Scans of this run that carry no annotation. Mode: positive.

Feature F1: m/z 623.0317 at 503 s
289.941|5;331.953|9;351.961|8;373.966|5;393.971|23;413.977|13;415.972|16;455.989|16;457.982|5;475.994|23;477.990|35;478.988|5;540.007|100;541.010|13;558.016|29;559.020|5;620.705|21;623.032|96

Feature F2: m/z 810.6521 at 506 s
305.128|7;340.393|32;341.397|7;361.192|90;362.196|21;417.254|100;418.258|27;473.317|67;474.321|22

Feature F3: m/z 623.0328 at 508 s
289.941|5;331.952|9;351.960|9;353.954|5;393.971|17;395.967|5;413.978|13;415.972|12;455.987|20;457.982|7;475.993|23;477.989|37;540.006|100;541.008|12;558.016|32;559.016|5;620.705|22;623.032|100

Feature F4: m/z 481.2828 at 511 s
480.549|10;481.283|100;481.554|4

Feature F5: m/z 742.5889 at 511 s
184.074|28;291.114|24;292.118|4;347.177|100;348.180|24;403.239|44;404.242|12;459.301|14;601.519|7

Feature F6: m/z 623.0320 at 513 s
287.947|5;289.944|5;291.938|4;331.953|9;351.961|7;393.969|20;413.977|12;415.973|10;455.986|16;457.982|5;475.992|20;477.989|33;540.006|92;541.009|12;558.017|33;559.018|4;620.704|21;623.033|100

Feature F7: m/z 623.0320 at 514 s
287.947|4;289.942|7;331.952|8;351.959|8;353.954|4;393.971|20;413.975|16;415.971|11;455.987|19;457.980|9;475.993|21;477.990|38;478.989|4;540.006|99;541.008|12;558.016|35;620.706|20;623.033|100

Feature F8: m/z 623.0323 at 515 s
269.936|5;289.945|7;331.954|12;351.958|8;353.957|5;373.963|5;393.970|21;413.976|14;415.973|15;455.988|22;457.982|6;475.993|25;477.988|39;540.006|100;541.010|13;558.017|34;620.704|23;623.032|93

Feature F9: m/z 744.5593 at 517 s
184.074|81;185.077|4;244.227|19;306.315|23;307.319|6;324.326|27;325.330|7;532.505|11;550.519|100;551.523|38;552.524|8;568.529|11;569.532|7;601.517|15;602.524|6

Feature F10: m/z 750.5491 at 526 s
184.073|1;320.257|1;496.323|1;588.495|1;750.548|100

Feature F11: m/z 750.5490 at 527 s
184.075|1;320.254|1;496.326|1;588.500|1;589.513|1;748.595|1;750.549|100

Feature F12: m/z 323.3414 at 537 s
149.082|4;164.072|6;169.089|5;188.037|4;188.096|4;196.076|3;196.207|4;237.103|5;261.167|5;268.184|3;282.310|4;321.163|7;321.323|17;323.343|100

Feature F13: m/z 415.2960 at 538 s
109.102|7;151.075|52;161.135|8;163.116|6;177.094|27;189.168|10;191.108|17;192.107|6;205.123|10;215.181|8;322.342|11;340.358|7;394.439|17;395.450|18;412.446|6;413.285|6;413.457|8;415.301|100

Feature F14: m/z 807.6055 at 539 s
109.100|6;146.982|13;184.071|13;195.135|9;207.997|8;217.158|6;219.173|18;354.405|12;415.299|100;416.299|43;417.302|8;433.306|58;434.314|11;469.325|7;471.199|7;621.494|6;804.538|7;805.493|6

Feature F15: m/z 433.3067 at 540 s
99.084|13;109.100|21;137.130|11;149.134|12;151.156|18;155.141|12;165.058|13;165.088|12;167.072|31;175.149|17;177.161|15;193.089|14;203.185|12;210.115|13;217.199|14;383.382|12;430.439|15;431.333|100

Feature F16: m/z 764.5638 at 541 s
184.071|3;236.151|2;237.153|1;334.268|1;480.371|1;498.379|5;499.383|4;500.383|1;576.508|1;577.515|1;602.511|1;760.607|5;761.611|7;762.517|1;762.610|4;764.564|100

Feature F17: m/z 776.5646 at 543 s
184.074|2;299.063|1;326.340|1;346.272|1;355.071|1;363.213|1;496.318|2;758.586|1;759.553|1;773.604|1;776.563|100

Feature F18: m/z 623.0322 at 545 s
287.950|6;289.944|6;290.930|6;331.954|8;351.960|8;373.965|5;393.970|21;413.976|12;415.973|13;455.987|24;457.984|5;475.993|26;477.988|39;540.006|100;541.007|9;558.016|40;620.707|35;623.032|97

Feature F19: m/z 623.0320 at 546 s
287.948|4;290.926|4;291.937|5;331.954|10;351.959|7;393.970|21;413.978|12;415.974|14;455.197|4;455.988|18;457.984|6;475.992|23;477.989|41;540.005|95;541.010|11;558.016|31;620.706|33;623.032|100

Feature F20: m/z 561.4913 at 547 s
250.253|9;262.253|100;263.256|22;280.264|17

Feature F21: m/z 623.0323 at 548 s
289.941|5;331.955|11;351.960|8;393.970|19;395.965|4;413.976|14;415.970|12;455.987|19;457.983|5;475.994|20;477.989|34;478.994|5;540.006|96;541.011|11;558.018|30;559.019|4;620.705|34;623.032|100

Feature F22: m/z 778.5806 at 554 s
184.074|18;496.323|1;774.619|1;775.611|1;778.582|100

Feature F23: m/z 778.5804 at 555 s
184.075|14;219.174|3;496.322|1;774.614|1;775.620|1;778.579|100

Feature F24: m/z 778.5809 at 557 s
184.075|29;185.078|2;219.176|3;299.057|1;484.345|2;706.643|1;774.611|2;775.523|1;775.626|2;776.622|1;778.580|100

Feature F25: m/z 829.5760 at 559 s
243.137|16;354.405|9;415.266|8;716.442|40;717.454|20;718.450|17;726.494|9;727.506|16;754.484|27;755.422|7;755.505|100;756.502|45;757.504|14;773.508|8;774.522|9;812.578|8;827.600|10;829.579|47

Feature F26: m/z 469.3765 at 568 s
104.974|33;158.102|9;187.150|20;189.165|8;191.183|12;255.216|8;287.174|100;300.331|14;336.362|8;338.376|8;341.351|8;352.358|9;466.438|7;466.497|11;466.537|21;467.338|11;467.387|9;467.534|19

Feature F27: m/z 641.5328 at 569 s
95.090|3;109.101|5;263.096|4;283.174|4;284.181|5;310.310|8;311.303|5;316.219|3;323.188|9;324.201|9;325.209|24;328.353|3;416.133|3;471.202|5;576.494|5;596.489|3;639.511|26;641.535|100

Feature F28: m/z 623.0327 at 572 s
291.941|8;331.955|13;393.969|22;413.975|18;415.968|15;439.204|10;455.987|26;457.982|9;475.992|26;477.988|44;495.265|32;540.007|96;541.012|10;551.329|13;558.018|31;620.707|60;621.502|9;623.032|100

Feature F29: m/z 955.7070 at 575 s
95.074|1;123.126|2;165.122|1;307.264|8;308.263|5;309.271|1;327.218|1;340.389|1;470.280|1;484.434|1;645.497|1;699.446|1;951.726|1;952.762|1;955.708|100

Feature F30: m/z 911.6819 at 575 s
307.262|3;308.265|3;309.272|1;909.721|1;911.680|100

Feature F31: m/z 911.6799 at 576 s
307.262|3;308.264|2;309.270|1;909.732|1;911.678|100

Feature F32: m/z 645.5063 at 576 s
104.994|1;124.087|1;139.037|1;198.155|1;202.118|1;234.205|1;283.269|1;307.256|1;335.218|3;378.329|2;459.364|1;475.327|1;641.395|1;642.535|11;643.428|2;643.536|4;643.583|3;645.507|100

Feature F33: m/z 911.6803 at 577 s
141.094|1;163.942|1;177.108|2;199.109|1;299.068|1;307.224|1;307.265|3;308.265|4;309.266|1;396.378|1;401.979|1;410.455|1;449.316|1;457.216|1;853.746|1;908.698|1;909.814|1;911.678|100

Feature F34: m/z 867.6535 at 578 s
307.264|3;308.264|2;867.653|100

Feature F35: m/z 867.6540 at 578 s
307.265|3;308.266|1;867.655|100

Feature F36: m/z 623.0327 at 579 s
289.941|6;329.959|5;331.956|11;351.958|7;393.971|23;395.962|7;413.977|13;415.973|13;455.986|19;457.981|7;475.992|19;477.988|43;478.982|5;540.006|100;541.008|10;558.016|26;620.709|19;623.032|94

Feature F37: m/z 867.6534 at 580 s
133.091|1;280.266|1;282.280|1;306.266|1;307.262|4;308.266|2;309.266|1;369.230|1;530.382|2;531.374|1;586.441|1;864.701|1;867.653|100

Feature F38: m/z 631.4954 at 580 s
362.185|5;418.249|22;419.253|6;474.312|100;475.316|30;476.317|4;530.375|68;531.378|23;532.380|4;586.438|33;587.441|14

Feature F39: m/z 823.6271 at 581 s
307.263|2;308.268|2;823.627|100

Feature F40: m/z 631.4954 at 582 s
307.262|8;362.189|5;418.251|27;419.257|8;474.312|100;475.316|28;530.375|58;531.381|21;586.440|25;587.442|12

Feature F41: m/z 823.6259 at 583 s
307.263|2;308.267|2;309.269|1;823.626|100

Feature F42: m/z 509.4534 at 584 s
256.302|1;341.265|2;509.453|100

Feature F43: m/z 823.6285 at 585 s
122.115|3;130.158|3;135.103|4;151.101|3;188.147|3;205.109|3;219.182|3;221.113|3;225.013|8;262.252|3;263.190|3;269.244|4;307.260|6;351.302|3;399.276|4;509.378|3;760.458|5;823.626|100

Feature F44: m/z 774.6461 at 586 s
307.263|100;308.265|23

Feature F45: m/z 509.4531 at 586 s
341.266|2;509.452|100

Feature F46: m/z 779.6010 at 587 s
184.073|4;276.269|1;307.262|1;308.266|1;368.391|1;413.374|1;433.313|1;779.600|100

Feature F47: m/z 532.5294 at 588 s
111.116|28;133.057|33;148.077|39;151.100|100;162.056|33;173.130|31;176.073|95;188.073|74;284.339|34;388.373|30;451.378|70;483.408|32;485.392|33;487.392|61;489.407|66;493.406|31;530.479|45;530.568|36

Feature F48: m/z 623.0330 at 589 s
289.944|9;300.328|10;331.955|16;351.960|13;393.970|30;413.979|16;415.974|14;455.987|22;457.986|8;475.992|29;477.988|47;478.982|8;540.006|94;541.006|12;558.019|42;559.015|7;620.705|59;623.032|100

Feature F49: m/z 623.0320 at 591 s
289.940|8;300.327|14;331.956|14;345.241|8;351.958|11;393.969|24;413.977|20;415.972|17;455.987|18;457.981|8;475.994|22;477.989|44;540.004|100;541.006|11;558.016|30;620.708|63;621.507|19;623.031|96

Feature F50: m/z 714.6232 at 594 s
142.947|4;307.263|36;308.267|11;433.308|100;434.309|31;435.314|5;437.200|5;461.203|4;497.288|4;573.483|5;711.596|6

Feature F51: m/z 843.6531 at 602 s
133.084|1;151.115|1;166.089|1;179.117|1;190.099|1;198.158|1;208.108|1;274.147|1;283.265|3;284.265|3;307.258|1;309.279|1;354.318|1;410.266|1;464.258|1;839.724|1;841.536|1;843.654|100

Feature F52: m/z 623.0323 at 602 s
289.944|8;300.326|11;331.955|7;351.961|10;393.972|31;413.978|17;415.974|18;455.988|24;457.979|8;475.991|28;477.991|31;478.980|7;540.005|100;541.007|13;558.016|37;620.705|87;621.509|13;623.031|98

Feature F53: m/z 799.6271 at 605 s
133.086|1;283.264|1;284.267|2;328.357|1;799.627|100

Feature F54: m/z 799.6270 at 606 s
262.256|1;283.264|2;284.266|1;285.273|1;799.629|100

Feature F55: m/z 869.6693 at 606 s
146.981|1;177.124|1;283.267|1;303.191|1;309.284|2;310.284|2;407.326|1;481.397|1;491.421|1;729.506|1;865.714|1;865.747|1;866.714|1;867.634|3;867.721|1;869.673|100

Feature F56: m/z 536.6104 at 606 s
95.088|1;123.119|1;173.132|1;256.265|2;269.009|1;282.278|9;283.281|1;284.328|3;296.332|1;299.304|2;300.326|13;301.321|2;307.107|1;310.275|1;522.521|2;534.546|1;534.598|8;536.612|100

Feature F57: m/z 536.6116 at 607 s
149.134|1;194.194|1;256.263|1;266.284|3;281.301|1;282.279|6;284.299|3;284.331|5;285.335|2;299.316|1;300.281|2;300.327|11;301.325|2;363.795|1;426.799|1;522.529|2;534.591|5;536.612|100

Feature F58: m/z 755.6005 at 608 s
184.074|2;283.263|2;284.268|1;753.531|1;755.601|100

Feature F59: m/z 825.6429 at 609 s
309.277|3;310.284|3;311.280|1;311.301|1;825.642|100

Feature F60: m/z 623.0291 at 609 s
245.932|9;269.929|7;289.942|10;300.328|19;331.957|8;333.951|7;351.958|9;393.971|24;413.976|10;415.971|14;455.991|16;475.995|19;477.990|40;540.007|100;541.015|17;558.016|36;620.708|68;623.034|91

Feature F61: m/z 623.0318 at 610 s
269.940|7;289.938|10;300.329|13;331.952|11;351.961|9;353.959|7;373.963|8;393.969|30;413.977|11;415.973|14;455.990|25;475.998|22;477.989|32;540.005|100;541.009|16;558.022|28;620.706|52;623.031|79

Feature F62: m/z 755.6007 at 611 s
184.075|1;283.264|1;284.268|1;285.272|1;495.274|1;551.325|1;685.432|5;686.439|4;687.451|1;755.601|100

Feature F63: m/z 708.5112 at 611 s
439.204|19;440.206|5;495.265|92;496.270|30;497.271|6;551.328|100;552.330|36;553.338|8;607.391|78;608.394|28;609.396|8;663.453|47;664.460|22;665.461|4

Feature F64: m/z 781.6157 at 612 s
115.088|1;122.097|1;123.095|1;124.087|3;184.076|1;309.275|1;310.284|2;311.283|1;439.206|1;495.263|2;496.261|1;551.331|2;552.337|1;607.404|1;663.442|1;663.471|1;781.617|100

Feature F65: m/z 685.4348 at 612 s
685.434|100

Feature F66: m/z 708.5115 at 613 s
131.076|5;283.263|18;439.200|15;440.209|16;495.266|100;496.266|37;497.264|5;551.326|84;552.335|20;553.323|7;607.389|53;608.397|40;609.397|4;663.456|25;664.460|14;665.451|4

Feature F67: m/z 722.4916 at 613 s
439.202|16;495.265|52;496.265|16;551.329|50;552.329|19;607.392|36;608.396|15;663.454|18;664.461|7;685.436|100;686.445|5

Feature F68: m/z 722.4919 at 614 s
439.205|8;495.265|42;496.270|13;551.327|41;552.331|16;607.391|32;608.395|14;663.450|22;664.450|8;685.436|100;686.437|5

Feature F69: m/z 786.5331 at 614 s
122.096|7;123.095|13;124.089|100;125.083|9;495.267|25;496.273|6;551.329|28;552.322|8;553.333|6;607.385|24;608.386|11;663.448|11;664.449|8;782.628|5

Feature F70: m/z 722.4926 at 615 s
439.202|9;495.264|42;496.268|12;551.328|44;552.331|14;607.392|29;608.393|12;663.453|14;664.455|7;685.434|100

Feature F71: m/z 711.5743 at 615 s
283.263|1;284.265|1;439.204|3;440.209|1;495.266|14;496.269|6;497.269|1;551.326|17;552.332|10;553.338|2;607.389|14;608.395|8;609.400|2;663.455|8;664.458|6;665.464|2;711.574|100

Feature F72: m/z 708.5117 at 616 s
283.264|30;284.267|9;439.202|17;440.208|5;495.264|87;496.266|24;497.271|6;551.327|100;552.329|30;553.333|6;607.389|76;608.392|33;609.399|7;663.453|45;664.457|20;665.458|5

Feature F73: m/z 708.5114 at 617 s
283.263|11;439.202|16;495.267|88;496.269|29;497.271|5;551.329|100;552.333|34;553.335|7;607.391|84;608.397|37;609.397|9;663.455|57;664.459|26;665.457|6

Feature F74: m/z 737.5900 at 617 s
309.283|1;310.284|1;474.380|1;599.501|1;737.593|100

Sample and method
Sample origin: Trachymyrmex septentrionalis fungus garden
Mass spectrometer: maXis
Sample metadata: extract: dichloromethane:methanol 2:1; method: C18 reversed phase, ESI positive, maXis Q-TOF; material: ant trash material
Dataset: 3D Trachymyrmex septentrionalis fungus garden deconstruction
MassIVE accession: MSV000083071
